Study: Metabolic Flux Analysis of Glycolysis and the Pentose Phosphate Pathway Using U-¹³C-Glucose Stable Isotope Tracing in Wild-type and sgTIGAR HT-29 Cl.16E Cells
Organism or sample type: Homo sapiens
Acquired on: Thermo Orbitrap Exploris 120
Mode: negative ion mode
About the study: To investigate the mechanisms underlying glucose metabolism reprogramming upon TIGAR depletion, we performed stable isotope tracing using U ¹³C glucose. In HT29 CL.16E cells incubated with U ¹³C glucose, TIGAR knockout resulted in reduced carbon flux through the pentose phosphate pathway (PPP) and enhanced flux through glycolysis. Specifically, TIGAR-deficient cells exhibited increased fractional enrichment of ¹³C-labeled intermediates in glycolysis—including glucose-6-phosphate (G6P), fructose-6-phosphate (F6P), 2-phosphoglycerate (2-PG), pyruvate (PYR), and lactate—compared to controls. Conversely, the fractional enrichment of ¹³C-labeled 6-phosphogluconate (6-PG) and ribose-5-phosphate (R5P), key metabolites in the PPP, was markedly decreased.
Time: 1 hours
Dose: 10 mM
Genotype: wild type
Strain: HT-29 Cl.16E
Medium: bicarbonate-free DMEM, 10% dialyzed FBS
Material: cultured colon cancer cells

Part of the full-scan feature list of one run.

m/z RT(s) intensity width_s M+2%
118.9926 212 7.1e5 12 -
73.0295 212 6.5e5 14 -
88.0404 212 6.0e5 8 -
318.9798 212 4.6e5 10 -
173.0819 212 1.9e5 6 -
696.6637 212 1.9e5 3 -
134.8661 213 1.0e6 8 -
99.9258 213 1.0e6 9 -
136.8619 213 3.0e5 6 -
225.9338 213 2.4e5 4 -
120.0315 213 2.2e5 2 -
89.9697 213 2.0e5 11 -
192.0336 213 4.5e5 4 -
142.9729 213 4.0e5 11 -
82.0298 213 3.3e5 4 -
211.0725 213 3.2e5 8 -
168.9894 213 7.8e5 12 -
221.9581 213 3.6e5 4 -
223.9552 213 2.6e5 5 -
82.9541 214 1.6e6 3 -
202.0788 214 1.4e6 11 -
102.0197 214 8.1e5 4 -
117.0193 214 1.2e6 2 -
145.0619 214 4.2e5 10 -
130.0510 214 3.4e5 8 -
201.0710 214 3.2e5 11 -
171.0775 214 2.7e5 9 -
132.0487 214 2.6e5 7 -
84.9907 214 2.0e5 14 -
112.0153 214 2.0e5 1 -
99.0088 214 2.0e5 5 -
135.8948 214 1.1e6 5 -
142.0510 214 7.5e5 8 -
100.0404 214 4.9e5 10 -
318.0102 214 3.8e5 5 -
326.0269 214 3.5e5 4 -
148.0525 214 2.2e5 1 -
72.9431 214 1.9e5 11 -
220.0930 215 8.0e5 2 -
130.0874 215 7.0e5 4 -
116.9286 215 4.8e5 5 -
105.0194 215 3.1e5 8 -
80.9652 215 8.6e5 4 -
159.0411 215 3.4e5 3 -
209.1547 215 2.9e5 14 -
481.9772 215 2.0e5 5 -
78.9590 215 6.2e5 8 -
276.9316 215 5.0e5 4 -
84.0455 215 4.8e5 6 -
104.0353 215 4.7e5 2 -
72.0455 215 3.0e5 3 -
258.9210 215 2.3e5 4 -
111.0088 215 2.2e5 7 -
179.0561 215 7.7e5 3 -
98.0247 215 7.1e5 4 -
191.0197 215 5.7e5 6 -
75.0088 215 5.0e5 9 -
158.9391 215 4.8e5 5 -
111.0200 215 2.4e5 8 -
325.0267 216 2.0e6 5 -
117.0194 216 9.0e5 3 -
96.9696 216 8.5e5 7 -
198.9543 216 4.3e5 5 -
253.1445 216 1.9e5 13 -
182.9300 216 8.5e5 1 -
327.0237 216 7.4e5 5 -
270.7980 216 5.1e5 3 -
144.8697 216 3.8e5 3 -
447.1622 216 2.4e5 2 -
126.0197 216 2.1e5 7 -
258.1095 216 1.9e5 3 -
283.0298 216 1.6e6 5 -
319.0065 216 1.4e6 5 41
324.0303 216 5.6e5 5 -
271.0394 216 5.5e5 4 -
178.8588 216 4.5e5 5 -
282.0335 216 4.4e5 5 -
174.8609 216 3.6e5 5 -
227.0222 216 2.0e5 3 -
290.0496 216 1.8e5 2 -
367.1053 217 1.2e6 3 -
88.0404 217 8.1e5 4 -
372.1289 217 7.1e5 5 -
268.8009 217 6.5e5 4 -
288.0536 217 6.3e5 5 -
180.0666 217 4.0e5 9 -
366.1088 217 3.2e5 2 -
378.1421 217 2.3e5 5 -
152.9366 217 2.2e5 5 -
133.0521 217 1.9e5 2 -
82.9541 217 1.7e6 3 -
156.9122 217 8.7e5 5 -
96.9221 217 8.3e5 5 -
378.1492 217 6.1e5 4 -
266.8039 217 4.4e5 3 -
152.8837 217 4.3e5 3 -
114.9195 217 3.3e5 9 -
265.0193 217 3.3e5 5 -
483.1193 217 2.9e5 2 -
212.8394 217 2.5e5 4 -
283.0938 217 2.4e5 2 -
176.8593 217 2.1e5 3 -
441.1422 217 2.0e5 2 -
288.7692 217 2.0e5 2 -
182.9300 217 1.8e6 1 -
229.1346 217 5.4e5 3 -
367.0272 217 5.1e5 3 -
477.0990 217 4.7e5 2 -
361.0071 217 3.7e5 3 -
179.8601 217 2.5e5 4 -
550.5544 217 1.8e5 2 -
194.9058 217 1.3e6 2 -
179.0561 217 8.7e5 3 -
116.9286 217 7.4e5 4 -
284.7749 217 5.9e5 2 -
129.8930 217 5.7e5 5 -
210.8423 217 5.4e5 2 -
257.8191 217 4.7e5 1 -
286.7720 217 4.7e5 2 -
114.9207 217 4.4e5 8 -
200.8061 217 4.0e5 2 -
150.8867 217 4.0e5 3 -
255.8221 217 3.8e5 2 -
282.7778 217 3.7e5 2 -
208.8453 217 3.5e5 2 -
275.0540 217 3.5e5 5 -
226.0833 217 2.2e5 3 -
234.8023 217 1.9e5 2 -
135.8948 218 1.6e6 2 -
166.8365 218 1.5e6 4 -
112.9225 218 1.0e6 7 -
168.8320 218 9.8e5 3 -
84.9512 218 6.8e5 10 -
232.9247 218 4.7e5 2 -
285.0015 218 4.7e5 2 -
219.8454 218 4.6e5 2 -
177.8600 218 4.3e5 5 -
226.8162 218 3.7e5 2 -
302.7460 218 3.7e5 2 -
221.8424 218 3.4e5 2 -
642.4581 218 3.0e5 1 -
224.8192 218 2.9e5 2 -
278.9814 218 2.9e5 2 -
624.4870 218 2.8e5 1 -
566.5283 218 2.8e5 1 -
348.9327 218 2.7e5 2 -
626.4838 218 2.6e5 2 -
490.5986 218 2.1e5 2 -
568.5257 218 2.1e5 2 -
154.8808 218 2.1e5 3 -
552.5519 218 2.0e5 1 -
564.5311 218 1.9e5 1 -
114.0561 218 1.6e6 12 7
116.0717 218 8.6e5 4 -
88.0404 218 7.6e5 1 -
180.8596 218 5.6e5 6 -
134.0473 218 4.9e5 13 -
283.2643 218 4.8e5 10 -
281.2486 218 3.6e5 9 -
640.4608 218 3.0e5 1 -
908.2374 218 2.3e5 1 -
172.8301 218 2.3e5 3 -
239.0772 218 2.3e5 5 -
508.5697 218 2.3e5 1 -
304.7431 218 2.0e5 1 -
244.7875 218 2.0e5 2 -
526.5411 218 1.9e5 2 -
510.5669 218 1.9e5 1 -
345.9329 218 1.9e5 2 -
141.0169 218 2.0e6 2 -
108.9020 218 1.1e6 2 -
132.9002 218 9.9e5 4 -
164.0717 218 8.7e5 6 -
155.8656 218 8.0e5 2 -
137.8919 218 7.9e5 3 -
300.7488 218 5.4e5 2 -
173.0568 218 4.5e5 2 -
203.0674 218 4.5e5 1 -
170.8333 218 4.3e5 3 -
316.7228 218 4.2e5 2 -
242.7902 218 3.8e5 2 -
298.7517 218 3.0e5 2 -
940.1860 218 2.7e5 1 -
582.5025 218 2.5e5 1 -
658.4319 218 2.2e5 2 -
660.4293 218 2.2e5 1 -
598.4766 218 2.2e5 1 -
158.8467 218 2.0e5 7 -
584.4998 218 2.0e5 1 -
524.5440 218 1.9e5 2 -
938.1881 218 1.9e5 1 -
195.8108 218 1.9e6 3 -
153.8686 218 1.1e6 3 -
164.8361 218 6.6e5 7 -
119.9470 218 6.3e5 2 -
159.9054 218 6.1e5 3 -
201.8020 218 3.8e5 2 -
318.7200 218 3.0e5 2 -
240.7931 218 2.8e5 2 -
121.9441 218 2.5e5 2 -
